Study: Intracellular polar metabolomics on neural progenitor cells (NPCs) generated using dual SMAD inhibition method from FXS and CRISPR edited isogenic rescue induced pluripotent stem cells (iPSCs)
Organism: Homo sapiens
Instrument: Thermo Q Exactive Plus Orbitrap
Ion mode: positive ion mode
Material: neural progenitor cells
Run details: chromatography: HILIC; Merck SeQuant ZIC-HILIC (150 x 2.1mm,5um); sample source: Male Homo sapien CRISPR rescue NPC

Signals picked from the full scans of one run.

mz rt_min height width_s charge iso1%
125.071 0.55 2.4e6 40 - -
104.107 0.67 8.3e6 69 - -
125.071 0.77 2.3e6 7 - -
130.159 0.84 1.2e7 35 1 10
88.076 0.96 4.2e6 9 - -
74.097 0.96 2.1e6 22 - -
125.071 1.13 2.3e6 12 - -
104.107 1.23 6.1e6 9 - -
74.097 1.28 2.2e6 46 - -
88.076 1.32 4.6e6 45 - -
125.071 1.32 2.4e6 9 - -
104.071 1.44 1.3e6 13 - -
237.196 1.52 8.8e5 39 1 15
125.071 1.56 2.4e6 13 - -
114.066 1.56 9.1e5 50 - -
118.086 1.61 1.5e7 56 - -
131.118 1.61 8.4e5 20 - -
122.081 1.71 8.7e6 58 - -
104.071 1.71 1.5e6 20 - -
339.289 1.78 9.3e6 7 1 22
577.519 1.78 2.0e6 7 1 44
792.574 1.78 1.4e6 7 1 47
337.273 1.78 9.4e5 7 - -
840.574 1.78 9.3e5 7 1 51
788.544 1.80 2.2e6 9 1 45
627.534 1.80 2.0e6 9 1 44
790.559 1.80 1.6e6 9 1 45
504.323 1.80 1.3e6 10 1 31
603.534 1.80 1.0e6 9 1 39
904.589 1.80 9.5e5 9 1 54
629.550 1.80 9.3e5 7 1 39
625.518 1.80 9.1e5 7 1 48
812.543 1.80 9.0e5 9 1 48
663.453 1.83 3.7e6 7 1 49
750.542 1.83 1.9e6 9 1 55
680.480 1.83 1.7e6 7 1 39
84.508 1.83 1.5e6 14 - -
744.553 1.85 2.7e6 11 1 45
430.380 1.85 1.9e6 7 1 27
766.536 1.85 1.5e6 10 1 59
